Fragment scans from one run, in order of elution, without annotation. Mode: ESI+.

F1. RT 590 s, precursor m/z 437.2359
437.236 (100) / 421.233 (8) / 263.200 (6) / 249.230 (6) / 202.110 (5) / 186.111 (12) / 185.895 (5) / 184.889 (8) / 172.100 (6) / 151.114 (6) / 111.114 (6) / 110.013 (7) / 107.967 (6) / 79.055 (6)

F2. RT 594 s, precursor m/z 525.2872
525.289 (100) / 523.655 (8) / 475.524 (8) / 441.792 (8) / 358.983 (8) / 358.166 (6) / 357.200 (7) / 254.094 (9) / 235.141 (6) / 190.896 (10) / 181.153 (6) / 175.054 (7) / 165.136 (7) / 146.026 (8)

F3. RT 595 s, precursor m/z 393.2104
393.209 (100) / 391.284 (14) / 391.190 (10) / 347.260 (11) / 326.932 (10) / 259.156 (10) / 158.969 (10) / 158.047 (10) / 149.021 (23) / 138.099 (10) / 109.102 (9) / 96.087 (12) / 95.086 (12) / 46.962 (11)

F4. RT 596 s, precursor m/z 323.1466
323.149 (66) / 321.194 (17) / 308.031 (100) / 290.021 (49) / 278.023 (79) / 260.010 (62) / 251.122 (18) / 248.008 (15) / 245.996 (44) / 230.000 (32) / 227.987 (26) / 215.032 (15) / 186.121 (13) / 175.151 (12)

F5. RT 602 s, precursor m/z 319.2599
317.122 (12) / 308.034 (100) / 290.021 (38) / 278.022 (52) / 260.012 (46) / 246.021 (13) / 245.993 (19) / 230.004 (15) / 227.986 (21) / 215.033 (13) / 172.094 (17) / 153.981 (25) / 123.088 (13) / 107.084 (21)

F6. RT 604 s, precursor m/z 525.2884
525.289 (100) / 522.597 (13) / 479.541 (11) / 359.216 (11) / 301.238 (12) / 245.229 (10) / 190.901 (19) / 190.100 (15) / 183.134 (11) / 172.119 (10) / 145.100 (10) / 144.847 (11) / 114.088 (10) / 81.057 (11)

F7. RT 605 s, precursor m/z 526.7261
481.367 (21) / 442.823 (22) / 359.180 (19) / 320.312 (19) / 311.017 (20) / 301.134 (20) / 294.176 (19) / 200.078 (19) / 192.892 (21) / 190.899 (100) / 186.114 (19) / 162.995 (26) / 126.007 (21) / 95.088 (23)

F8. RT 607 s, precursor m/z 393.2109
393.208 (100) / 391.284 (15) / 345.238 (9) / 323.264 (9) / 322.253 (8) / 274.187 (8) / 226.073 (12) / 172.069 (8) / 137.132 (9) / 134.094 (12) / 123.116 (8) / 109.099 (9) / 99.042 (9) / 97.066 (11)

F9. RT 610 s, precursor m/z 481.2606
481.264 (100) / 479.446 (8) / 479.387 (7) / 479.244 (9) / 478.288 (5) / 315.190 (6) / 253.045 (7) / 227.147 (6) / 187.097 (6) / 175.036 (5) / 172.097 (20) / 149.131 (6) / 98.983 (11) / 95.085 (11)

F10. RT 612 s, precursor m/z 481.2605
481.261 (100) / 479.253 (7) / 461.415 (7) / 432.280 (8) / 417.423 (8) / 343.214 (9) / 318.136 (7) / 298.220 (8) / 254.102 (13) / 161.122 (7) / 158.081 (6) / 147.995 (7) / 147.118 (8) / 109.100 (7)

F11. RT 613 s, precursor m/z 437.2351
437.238 (100) / 435.350 (8) / 435.272 (12) / 435.218 (8) / 317.137 (8) / 271.321 (8) / 198.989 (8) / 186.112 (10) / 181.997 (8) / 153.130 (12) / 140.033 (9) / 135.123 (8) / 97.101 (9) / 87.042 (8)

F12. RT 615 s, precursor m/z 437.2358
437.233 (100) / 270.128 (6) / 268.110 (7) / 237.185 (6) / 193.011 (7) / 187.119 (6) / 184.887 (8) / 172.096 (14) / 162.997 (6) / 153.124 (6) / 143.089 (6) / 142.970 (7) / 107.052 (8) / 101.062 (8)

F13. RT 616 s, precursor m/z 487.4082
487.411 (100) / 485.347 (17) / 443.372 (13) / 439.367 (14) / 323.186 (12) / 267.230 (12) / 261.163 (12) / 259.162 (12) / 229.879 (13) / 164.906 (13) / 149.020 (12) / 148.977 (22) / 135.107 (12) / 103.074 (12)

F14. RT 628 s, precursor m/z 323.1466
323.145 (71) / 309.032 (16) / 308.031 (96) / 290.020 (54) / 278.021 (100) / 260.010 (47) / 251.125 (30) / 248.014 (30) / 245.996 (31) / 243.888 (18) / 230.003 (25) / 215.035 (17) / 201.019 (17) / 172.096 (42)

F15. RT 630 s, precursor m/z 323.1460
323.147 (79) / 309.033 (17) / 308.031 (100) / 290.022 (53) / 278.020 (68) / 260.012 (88) / 251.128 (41) / 248.007 (36) / 245.997 (20) / 233.902 (20) / 230.002 (17) / 227.982 (29) / 215.990 (17) / 172.096 (32)

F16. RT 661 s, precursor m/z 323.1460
323.143 (62) / 308.033 (58) / 290.023 (63) / 278.020 (72) / 260.010 (100) / 251.128 (37) / 248.010 (26) / 245.994 (24) / 241.888 (19) / 230.001 (19) / 202.871 (25) / 186.004 (26) / 172.099 (25) / 153.979 (18)

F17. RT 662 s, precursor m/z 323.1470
323.146 (61) / 308.034 (100) / 290.019 (30) / 278.022 (57) / 260.011 (56) / 245.997 (23) / 229.994 (17) / 216.023 (16) / 215.983 (20) / 210.884 (13) / 197.975 (15) / 192.876 (20) / 186.109 (15) / 172.096 (24)

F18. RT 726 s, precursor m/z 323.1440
323.142 (100) / 308.029 (78) / 290.018 (35) / 278.019 (75) / 260.008 (55) / 254.098 (19) / 251.121 (19) / 245.992 (33) / 230.003 (17) / 227.989 (18) / 215.987 (22) / 215.889 (20) / 215.034 (26) / 172.094 (52)

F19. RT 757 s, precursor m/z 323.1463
323.147 (100) / 308.031 (59) / 290.022 (72) / 278.023 (53) / 260.012 (59) / 254.099 (26) / 251.125 (50) / 248.014 (22) / 245.993 (25) / 210.888 (20) / 184.979 (21) / 184.208 (25) / 172.097 (58) / 87.044 (23)

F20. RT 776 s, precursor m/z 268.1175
225.153 (9) / 200.083 (9) / 195.114 (9) / 186.113 (41) / 172.097 (25) / 155.130 (10) / 127.903 (9) / 125.988 (9) / 116.973 (11) / 102.063 (8) / 101.059 (100) / 93.070 (8) / 87.043 (32) / 46.964 (10)

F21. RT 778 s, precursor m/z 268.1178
208.100 (9) / 196.129 (9) / 195.112 (9) / 186.115 (32) / 172.095 (24) / 161.025 (9) / 126.095 (9) / 125.068 (11) / 123.082 (8) / 114.091 (9) / 112.073 (17) / 102.061 (9) / 101.059 (100) / 71.978 (11)

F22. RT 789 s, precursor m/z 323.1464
323.144 (75) / 308.030 (100) / 290.021 (35) / 278.020 (72) / 260.013 (42) / 254.100 (27) / 251.126 (42) / 245.996 (24) / 230.000 (23) / 194.075 (20) / 186.007 (19) / 184.980 (20) / 172.096 (84) / 107.088 (21)

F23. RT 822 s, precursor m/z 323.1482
323.149 (100) / 308.033 (57) / 290.022 (35) / 279.913 (20) / 278.024 (49) / 260.012 (61) / 254.100 (27) / 251.127 (38) / 248.012 (29) / 230.007 (25) / 220.866 (22) / 184.982 (20) / 172.099 (55) / 115.965 (29)

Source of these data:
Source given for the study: environmental samples
MS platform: maXis
Preparation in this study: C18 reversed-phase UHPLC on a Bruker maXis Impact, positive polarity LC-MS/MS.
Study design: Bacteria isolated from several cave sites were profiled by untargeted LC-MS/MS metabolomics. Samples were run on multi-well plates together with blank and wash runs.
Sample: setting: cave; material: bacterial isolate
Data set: Cave Bacteria Metabolic Profiling
Repository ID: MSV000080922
